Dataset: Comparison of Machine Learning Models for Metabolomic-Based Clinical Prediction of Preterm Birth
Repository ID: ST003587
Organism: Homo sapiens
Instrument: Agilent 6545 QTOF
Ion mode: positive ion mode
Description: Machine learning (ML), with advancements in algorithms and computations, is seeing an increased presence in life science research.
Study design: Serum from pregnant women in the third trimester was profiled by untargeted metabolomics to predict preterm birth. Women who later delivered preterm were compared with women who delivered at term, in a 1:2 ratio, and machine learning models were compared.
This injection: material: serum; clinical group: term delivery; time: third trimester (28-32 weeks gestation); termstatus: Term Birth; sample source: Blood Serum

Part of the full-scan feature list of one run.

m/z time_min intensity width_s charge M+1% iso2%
219.099 5.08 1.9e3 4 1 18 -
823.486 5.08 6.2e2 17 2 95 -
199.094 5.08 2.7e3 3 - - -
983.583 5.09 1.6e3 12 1 30 -
534.346 5.09 1.0e3 3 - - -
873.016 5.09 7.8e2 11 - - -
927.548 5.09 1.5e3 13 1 63 -
124.557 5.09 9.4e2 6 - - -
149.552 5.09 6.6e2 2 - - -
177.089 5.10 1.5e3 4 - - -
317.156 5.11 1.2e3 4 - - -
392.233 5.11 1.0e3 8 - - -
509.292 5.11 9.8e2 6 1 28 -
252.188 5.11 8.3e2 5 - - -
279.083 5.11 7.7e2 3 - - -
201.112 5.11 5.7e2 4 - - -
984.082 5.11 8.0e2 13 - - -
145.070 5.12 2.3e3 6 - - -
189.089 5.12 2.1e3 3 - - -
232.985 5.12 1.6e3 7 - - -
384.203 5.12 1.0e3 4 2 34 -
244.979 5.12 5.9e2 8 - - -
199.131 5.12 5.3e2 4 - - -
335.137 5.12 3.8e3 5 1 13 -
928.048 5.12 1.4e3 12 - - -
287.146 5.13 1.2e3 22 - - -
934.553 5.13 5.7e2 17 2 88 -
213.146 5.13 2.4e3 3 - - -
125.096 5.13 1.1e3 4 - - -
261.071 5.14 5.9e2 4 - - -
594.360 5.15 8.9e2 3 1 33 -
483.293 5.15 9.8e2 3 - - -
300.216 5.17 1.1e3 3 - - -
251.089 5.17 2.1e3 3 - - -
109.101 5.17 1.5e3 4 - - -
269.098 5.18 2.2e3 3 - - -
247.093 5.18 2.2e3 4 - - -
157.133 5.18 1.5e3 3 - - -
256.164 5.19 5.6e2 3 - - -
583.329 5.19 1.7e3 3 1 24 -
249.109 5.20 2.1e3 7 1 18 -
150.091 5.20 1.1e3 5 - - -
406.215 5.20 1.0e3 4 - - -
405.208 5.20 1.0e3 8 - - -
436.258 5.20 7.9e2 8 - - -
131.085 5.20 5.8e2 4 - - -
164.104 5.21 9.4e2 4 - - -
240.121 5.21 8.7e2 3 - - -
212.062 5.22 1.1e3 3 - - -
553.318 5.22 5.7e2 5 - - -
210.065 5.22 3.0e3 3 - - -
210.111 5.22 5.3e2 4 - - -
190.081 5.23 3.7e3 3 - - -
135.044 5.23 1.2e3 4 - - -
222.149 5.23 5.2e2 4 - - -
263.125 5.23 2.1e3 4 - - -
167.107 5.23 7.9e2 5 - - -
252.128 5.24 1.6e3 9 - - -
134.096 5.24 5.2e2 3 - - -
194.118 5.25 3.3e3 4 1 14 -
123.057 5.25 1.2e3 9 - - -
135.080 5.25 7.3e2 6 - - -
207.159 5.25 2.0e3 11 - - -
217.107 5.25 8.2e2 4 - - -
699.787 5.25 7.6e2 4 - - -
717.758 5.26 2.5e3 3 2 80 -
720.766 5.26 2.4e3 4 2 67 -
291.112 5.26 2.0e3 10 1 15 -
205.083 5.26 1.9e3 5 - - -
209.114 5.26 1.7e3 13 - - -
211.132 5.26 7.3e2 10 - - -
725.744 5.26 5.6e2 3 2 66 -
731.757 5.26 5.3e2 3 2 64 -
709.775 5.27 3.5e3 3 2 69 -
698.785 5.27 2.6e3 4 2 65 -
266.174 5.27 5.3e2 3 - - -
316.172 5.27 1.2e3 5 - - -
243.120 5.27 9.1e2 7 - - -
428.230 5.27 7.1e2 4 - - -
191.068 5.27 6.0e2 4 - - -
283.114 5.28 2.5e3 4 1 11 -
299.182 5.28 7.8e2 6 - - -
317.192 5.28 2.7e3 8 - - -
222.110 5.28 6.6e2 4 - - -
321.130 5.29 1.0e3 10 - - -
186.149 5.29 8.5e2 7 - - -
627.355 5.29 5.6e2 3 - - -
295.151 5.29 4.3e3 10 - - -
297.130 5.29 2.0e3 4 - - -
221.078 5.29 5.2e2 4 - - -
386.240 5.30 9.9e2 5 - - -
497.308 5.30 7.9e2 7 - - -
231.158 5.30 3.5e3 3 1 11 -
208.130 5.30 2.8e3 5 - - -
206.115 5.30 1.3e3 4 - - -
144.061 5.30 6.7e2 4 - - -
139.112 5.30 5.5e2 3 - - -
253.105 5.31 2.1e3 8 - - -
343.172 5.32 3.4e3 6 1 16 -
239.127 5.33 2.2e3 4 1 15 -
184.206 5.33 5.2e2 3 - - -
449.234 5.34 7.1e2 7 - - -
218.094 5.34 6.0e2 3 - - -
327.177 5.34 5.4e2 10 - - -
223.094 5.35 3.6e3 8 1 10 -
479.281 5.35 3.2e3 7 1 19 -
267.156 5.35 1.8e3 4 - - -
450.242 5.35 6.7e2 4 - - -
288.126 5.35 6.4e2 3 - - -
231.023 5.35 1.6e3 3 - - -
197.078 5.35 1.4e3 4 - - -
245.114 5.35 1.0e3 4 - - -
228.129 5.35 6.2e2 7 - - -
265.104 5.36 9.7e2 9 - - -
325.125 5.36 1.6e3 4 - - -
221.115 5.37 4.2e3 5 - - -
125.095 5.38 1.2e3 12 - - -
719.445 5.38 5.4e2 4 - - -
163.073 5.38 7.7e2 3 - - -
249.109 5.39 2.2e3 5 1 12 -
293.135 5.39 1.6e3 10 1 16 -
385.158 5.39 7.5e2 5 - - -
105.028 5.40 5.2e2 9 - - -
207.099 5.40 2.8e3 4 - - -
125.541 5.40 2.7e3 11 - - -
209.048 5.40 1.5e3 9 - - -
220.102 5.41 6.6e2 4 - - -
472.255 5.41 6.0e2 3 - - -
190.075 5.41 6.0e2 7 - - -
197.117 5.42 1.6e3 4 - - -
213.121 5.42 1.3e3 3 - - -
277.141 5.42 1.1e3 4 - - -
153.091 5.43 2.3e3 11 - - -
272.185 5.43 1.5e3 3 - - -
619.750 5.43 1.5e3 3 1 22 -
638.723 5.43 1.4e3 4 2 68 -
630.741 5.43 7.6e2 3 2 72 -
179.106 5.43 6.1e2 8 - - -
183.101 5.44 1.2e3 4 - - -
620.251 5.44 9.0e2 4 - - -
523.307 5.45 1.9e3 7 1 23 -
107.070 5.45 8.3e2 4 - - -
101.043 5.46 8.8e2 3 - - -
247.088 5.46 1.4e3 4 - - -
121.556 5.46 7.8e2 3 - - -
221.078 5.47 2.4e3 5 - - -
283.114 5.47 1.4e3 5 - - -
373.182 5.47 1.2e3 3 - - -
425.300 5.48 2.2e3 3 1 21 -
494.267 5.48 5.3e2 3 - - -
493.260 5.48 5.2e2 7 - - -
608.376 5.49 5.4e2 6 - - -
223.169 5.49 2.7e3 3 - - -
241.204 5.49 1.1e3 4 2 33 -
109.064 5.49 6.8e2 7 - - -
287.146 5.50 3.0e3 3 1 16 -
123.080 5.50 2.9e3 4 - - -
213.049 5.50 9.9e2 4 - - -
386.240 5.50 6.1e2 3 - - -
343.171 5.50 2.2e3 3 1 14 -
273.169 5.51 3.6e3 3 1 12 -
279.120 5.51 2.0e3 8 - - -
284.057 5.51 9.6e2 4 - - -
245.069 5.51 9.6e2 5 - - -
182.190 5.51 9.0e2 4 - - -
251.087 5.51 7.1e2 3 - - -
199.080 5.51 5.2e2 3 - - -
211.094 5.51 3.9e3 3 - - -
227.059 5.51 2.3e3 4 - - -
171.102 5.51 2.2e3 5 - - -
208.086 5.51 1.8e3 2 - - -
415.163 5.51 1.1e3 2 - - -
243.031 5.51 8.2e2 4 - - -
135.048 5.51 5.8e2 3 - - -
134.547 5.52 3.6e3 4 - - -
233.076 5.52 2.6e3 4 - - -
253.104 5.52 1.6e3 6 - - -
281.135 5.52 1.1e3 8 - - -
157.017 5.52 9.5e2 4 - - -
214.143 5.52 7.4e2 3 - - -
421.180 5.52 5.6e2 2 - - -
95.086 5.52 5.2e2 13 - - -
253.141 5.52 4.0e3 4 1 11 -
227.126 5.52 1.8e3 5 - - -
247.093 5.54 8.8e2 4 - - -
233.138 5.54 1.2e3 3 - - -
277.102 5.54 1.1e3 5 - - -
375.198 5.54 6.4e2 8 - - -
299.182 5.54 6.2e2 12 - - -
215.127 5.55 1.9e3 4 - - -
497.308 5.55 6.9e2 5 - - -
156.560 5.55 8.2e2 3 - - -
154.123 5.56 6.6e2 4 - - -
567.333 5.56 1.1e3 7 - - -
291.120 5.56 8.0e2 5 - - -
225.146 5.57 8.3e2 5 - - -
329.156 5.57 7.1e2 6 - - -
216.196 5.57 5.2e2 3 - - -
197.011 5.59 6.0e2 3 - - -
241.068 5.59 3.8e3 4 - - -
